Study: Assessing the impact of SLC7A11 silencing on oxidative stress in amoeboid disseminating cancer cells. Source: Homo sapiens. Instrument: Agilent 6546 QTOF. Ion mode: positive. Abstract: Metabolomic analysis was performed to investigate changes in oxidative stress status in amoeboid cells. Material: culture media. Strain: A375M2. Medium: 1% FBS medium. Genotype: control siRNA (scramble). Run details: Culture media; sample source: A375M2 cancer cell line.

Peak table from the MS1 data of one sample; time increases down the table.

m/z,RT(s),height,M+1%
557.212,889,8.0e3,-
271.270,890,7.9e3,-
214.915,892,3.3e4,-
274.270,892,2.9e4,25
213.143,893,2.2e4,-
555.198,893,1.6e4,34
453.204,893,1.3e4,-
313.353,893,1.3e4,-
338.337,894,3.6e4,29
377.345,894,1.9e4,26
240.229,894,9.0e3,-
301.281,895,8.0e3,-
320.326,895,6.5e3,-
318.296,897,2.2e4,-
340.277,897,1.2e4,-
1023.357,898,3.8e4,59
501.191,898,1.8e4,35
1037.572,898,1.2e4,58
270.073,899,6.6e3,-
399.193,900,1.7e4,-
196.905,901,2.3e4,-
384.304,901,6.2e3,-
268.295,904,6.4e3,-
249.218,906,2.6e4,23
505.328,906,2.2e4,-
501.191,907,1.6e4,44
365.273,908,3.9e4,28
240.229,908,2.0e4,-
343.291,908,2.0e4,19
270.073,908,6.5e3,-
353.225,909,1.2e4,-
506.331,909,6.4e3,-
176.968,911,7.6e3,-
1023.357,912,2.9e4,53
539.147,912,1.4e4,39
1037.573,912,1.2e4,67
388.131,912,6.7e3,-
583.247,913,7.0e3,-
353.384,916,9.5e3,-
451.223,916,7.0e3,-
250.174,920,1.3e4,-
773.266,921,4.7e4,39
397.178,921,1.5e4,-
466.236,921,1.3e4,42
733.272,921,1.1e4,49
789.239,921,6.1e3,-
774.267,923,1.5e4,42
441.203,923,1.1e4,-
261.221,925,2.3e4,20
458.342,927,7.7e3,-
365.166,927,7.3e3,-
301.071,929,1.7e4,25
320.200,929,1.0e4,-
471.214,929,8.5e3,-
332.327,929,7.3e3,-
684.155,930,1.7e4,58
638.150,930,1.0e4,42
614.174,930,6.9e3,-
435.149,931,2.9e4,26
426.158,932,8.2e3,-
236.897,936,1.2e4,-
214.250,938,2.9e4,17
626.238,938,2.1e4,36
1162.619,939,2.7e4,76
1178.613,939,1.5e4,65
829.268,939,6.4e3,-
472.298,941,3.5e4,33
453.071,941,2.7e4,28
414.295,941,1.8e4,39
432.305,941,1.7e4,29
1078.298,941,9.7e3,70
367.132,941,8.4e3,-
494.278,941,6.9e3,-
488.262,941,6.5e3,-
274.095,941,6.3e3,-
539.147,943,7.6e3,-
547.236,943,6.9e3,-
230.245,944,2.4e4,20
523.174,944,1.8e4,29
628.340,944,6.9e3,-
381.184,945,2.5e4,22
387.317,947,8.7e3,-
276.265,948,1.8e4,-
228.266,948,1.0e4,-
665.206,948,8.5e3,-
387.137,949,8.1e3,-
273.088,950,4.6e4,26
207.030,950,6.3e3,-
435.230,952,8.2e3,-
611.239,954,2.3e4,36
409.175,954,7.9e3,-
773.266,955,3.0e4,42
225.193,955,6.4e3,-
467.154,956,2.8e4,26
272.255,959,2.1e4,25
294.237,959,1.3e4,-
102.090,959,9.0e3,-
158.152,960,3.8e4,10
342.369,960,1.2e4,-
402.317,961,8.1e3,-
563.370,962,1.3e4,42
1162.619,963,1.2e4,77
472.298,963,7.5e3,34
296.180,963,7.1e3,-
363.294,963,7.0e3,-
273.107,964,2.6e4,19
299.016,964,7.6e3,-
664.194,965,4.0e4,35
247.128,965,2.9e4,18
341.385,965,1.3e4,-
306.174,966,9.0e3,-
277.249,967,2.6e4,-
555.381,967,7.7e3,-
326.375,969,1.9e4,32
342.369,970,1.3e4,-
555.364,970,6.5e3,-
353.200,972,8.4e3,-
555.389,972,7.0e3,-
265.102,973,1.7e4,16
538.247,974,8.0e3,56
271.185,976,1.4e4,19
455.220,976,1.3e4,32
1052.799,976,8.1e3,-
486.162,977,7.9e3,-
789.241,978,2.5e4,45
340.354,980,1.2e4,27
353.226,980,1.1e4,-
220.932,980,8.0e3,-
348.322,980,7.0e3,-
409.175,981,6.3e3,-
265.102,982,1.6e4,25
329.313,983,9.2e3,-
277.177,984,1.6e4,30
555.365,984,9.8e3,-
262.141,984,7.5e3,-
1067.800,984,6.5e3,-
309.127,985,3.6e4,17
339.151,985,2.2e4,24
555.376,985,1.0e4,-
590.450,985,7.3e3,-
342.369,986,1.5e4,-
648.220,988,3.1e4,41
664.194,988,7.9e3,41
337.122,990,2.5e4,24
1068.783,991,6.9e3,-
309.128,995,2.9e4,19
419.236,996,9.8e3,24
489.297,997,7.4e3,-
342.369,998,2.1e4,27
340.354,998,1.8e4,-
555.387,998,1.1e4,-
769.296,1000,2.6e4,48
555.394,1000,7.6e3,-
1162.620,1000,6.3e3,69
268.272,1001,1.9e4,-
288.085,1002,8.0e3,-
447.121,1002,6.8e3,-
540.390,1003,6.6e3,-
372.117,1003,6.6e3,-
348.322,1004,6.6e3,-
555.366,1005,1.3e4,-
299.180,1005,1.0e4,-
546.348,1005,8.6e3,38
104.106,1006,9.2e3,-
340.354,1007,1.9e4,31
619.193,1007,7.8e3,32
346.307,1009,6.4e3,-
417.139,1010,2.9e4,24
419.156,1010,2.2e4,19
524.366,1010,9.1e3,-
122.070,1010,6.8e3,-
1069.788,1010,6.3e3,43
555.596,1010,6.3e3,-
311.182,1011,3.8e4,22
355.146,1011,3.6e4,22
255.120,1011,2.9e4,15
237.110,1011,2.3e4,14
209.115,1011,2.0e4,14
555.376,1011,1.1e4,-
349.130,1011,1.0e4,-
293.066,1011,6.3e3,-
515.277,1013,1.5e4,-
403.195,1013,1.4e4,31
419.170,1013,9.1e3,36
342.370,1014,2.7e4,23
297.287,1016,7.6e3,-
369.185,1017,2.6e4,24
374.323,1018,1.5e4,20
340.353,1019,2.7e4,29
519.171,1019,7.4e3,-
277.175,1020,9.5e3,-
340.374,1020,6.3e3,-
365.310,1021,2.2e4,30
789.242,1021,1.4e4,44
555.375,1021,1.2e4,36
774.271,1021,1.2e4,21
879.712,1021,8.6e3,50
343.328,1021,6.8e3,-
451.161,1022,3.1e4,30
393.305,1022,1.7e4,31
449.144,1022,1.5e4,-
268.261,1022,8.2e3,-
371.324,1023,1.4e4,28
304.504,1025,6.6e3,-
242.282,1026,3.0e4,16
513.263,1027,7.6e3,36
258.276,1028,1.6e4,23
373.158,1029,1.4e4,26
118.085,1029,7.3e3,-
555.393,1030,9.9e3,-
319.055,1031,1.7e4,19
412.317,1032,4.2e4,31
256.261,1032,9.5e3,-
760.577,1032,7.4e3,-
898.318,1032,6.2e3,-
507.194,1033,1.2e4,31
555.386,1034,1.2e4,-
256.298,1034,9.2e3,-
342.370,1035,3.6e4,29
474.255,1036,4.7e4,30
951.590,1036,2.5e4,74
967.579,1036,7.2e3,80
391.325,1039,1.4e4,34
359.143,1039,6.6e3,-
305.169,1039,6.4e3,-
617.243,1040,2.1e4,38
555.368,1041,1.5e4,-
554.593,1041,1.3e4,-
340.354,1042,3.3e4,29
329.133,1042,9.5e3,27
554.382,1043,4.4e4,-
395.164,1045,2.1e4,23
339.151,1047,9.1e3,-
107.084,1047,7.6e3,-
135.079,1047,7.1e3,-
339.117,1048,2.5e4,24
241.141,1048,1.0e4,25
269.136,1048,6.7e3,-
393.149,1048,6.7e3,-
209.115,1048,6.4e3,-
453.169,1049,2.1e4,22
321.128,1052,2.8e4,17
409.179,1052,2.0e4,25
417.140,1052,1.3e4,30
335.216,1054,7.5e3,-
963.495,1054,7.0e3,54
493.243,1054,6.8e3,39
305.281,1056,1.0e4,29
343.148,1056,7.7e3,-
471.230,1056,6.4e3,-
919.470,1057,2.8e4,56
307.074,1057,7.3e3,-
555.391,1059,1.3e4,-
235.130,1059,1.2e4,20
273.086,1059,8.4e3,-
647.385,1059,7.9e3,40
427.168,1059,7.2e3,-
449.145,1059,6.5e3,-
399.145,1060,3.9e4,33
411.195,1060,2.9e4,23
771.514,1060,2.4e4,58
318.312,1060,1.3e4,31
913.546,1060,1.2e4,60
281.293,1062,7.1e3,-
1054.793,1063,8.8e3,-
451.190,1064,9.0e3,-
249.108,1064,7.4e3,-
423.195,1066,1.1e4,31
307.222,1066,7.4e3,-
539.205,1067,2.0e4,35
310.233,1067,1.5e4,26
342.370,1067,1.4e4,31
315.154,1067,1.3e4,20
407.164,1070,1.3e4,20
682.350,1070,7.2e3,39
554.369,1076,4.7e4,-
337.232,1076,1.0e4,22
555.392,1077,1.6e4,-
507.216,1078,6.5e3,40
493.242,1079,1.3e4,49
457.150,1079,6.8e3,-
963.498,1080,2.0e4,60
944.654,1080,8.2e3,-
300.287,1081,8.9e3,23
381.258,1082,1.5e4,31
539.242,1082,1.4e4,29
425.284,1082,8.1e3,-
471.229,1083,1.2e4,53
935.446,1083,7.5e3,57
525.226,1084,2.2e4,33
526.228,1084,7.8e3,27
268.298,1085,9.3e3,23
478.318,1086,1.3e4,32
520.247,1086,1.3e4,29
930.668,1086,8.2e3,-
451.169,1087,1.2e4,27
312.360,1088,9.6e3,-
495.216,1089,2.7e4,28
303.153,1089,1.0e4,27
337.159,1089,7.6e3,-
580.337,1089,7.1e3,47
283.261,1092,1.9e4,27
601.249,1092,1.8e4,48
167.069,1094,2.9e4,11
337.102,1094,2.0e4,21
121.027,1094,8.7e3,-
523.210,1094,6.2e3,37
853.511,1095,1.6e4,71
384.092,1095,1.1e4,30
147.079,1095,1.1e4,-
839.284,1095,1.1e4,67
149.058,1095,7.6e3,-
323.157,1096,1.8e4,32
839.280,1096,1.3e4,54
339.175,1097,1.4e4,27
1069.786,1098,1.0e4,-
599.233,1098,9.0e3,41
363.211,1098,8.3e3,25
429.237,1099,3.2e4,31
282.277,1099,1.6e4,-
804.541,1100,2.0e4,40
415.269,1100,1.5e4,-
407.164,1100,1.1e4,30
312.360,1102,3.5e4,27
469.284,1103,6.3e3,-
428.370,1104,3.8e4,28
365.191,1104,6.9e3,-
389.169,1104,6.3e3,-
423.196,1105,2.1e4,26
372.362,1105,1.4e4,33
944.659,1105,7.0e3,-
372.345,1106,2.0e4,35
653.355,1107,7.2e3,37
447.272,1107,6.5e3,57
803.537,1108,3.8e4,-
943.654,1108,1.2e4,-
607.396,1108,6.3e3,46
555.368,1109,2.6e4,-
324.360,1109,7.5e3,-
425.258,1110,6.7e3,-
827.528,1111,7.2e3,56
609.331,1112,1.9e4,33
184.204,1112,1.1e4,-
563.373,1113,8.0e3,51
783.502,1114,9.5e3,51
403.244,1114,6.9e3,37
391.281,1116,1.1e4,-
353.133,1116,1.0e4,-
519.347,1116,9.4e3,48
734.521,1117,6.5e3,45
739.476,1118,1.2e4,49
475.321,1119,1.6e4,-
555.391,1120,2.0e4,-
209.152,1120,1.1e4,-
226.949,1120,8.3e3,-
695.450,1121,1.9e4,42
431.295,1121,1.3e4,-
416.370,1121,1.1e4,30
690.494,1121,8.0e3,-
432.296,1121,6.7e3,-
333.313,1123,7.1e3,-
549.234,1124,4.0e4,33
387.268,1124,1.5e4,26
651.424,1125,2.2e4,40
646.468,1125,8.2e3,50
299.217,1125,6.2e3,-
602.443,1128,1.3e4,34
381.143,1128,6.2e3,-
607.398,1129,2.5e4,37
103.955,1129,1.1e4,-
324.360,1130,4.5e4,25
149.022,1130,2.5e4,-
323.120,1130,1.7e4,20
365.112,1130,1.7e4,26
301.139,1130,1.0e4,21
340.391,1130,7.5e3,-
569.379,1131,9.5e3,-
563.372,1132,3.4e4,26
558.417,1132,1.4e4,37
413.190,1133,1.8e4,25
547.246,1134,6.6e3,-
481.400,1134,6.4e3,51
369.381,1135,3.9e4,25
885.516,1135,3.5e4,58
519.347,1135,3.4e4,28
147.079,1135,1.9e4,11
347.180,1136,1.3e4,-
514.391,1136,1.2e4,-
268.298,1136,8.2e3,-
498.304,1137,6.5e3,28
475.321,1139,4.7e4,28
470.365,1139,1.2e4,35
556.367,1139,9.3e3,36
555.376,1141,2.7e4,-
311.292,1141,1.6e4,30
556.453,1141,1.1e4,39
426.339,1142,1.1e4,35
435.208,1142,6.5e3,-
1084.784,1144,6.2e3,-
365.286,1144,6.2e3,-
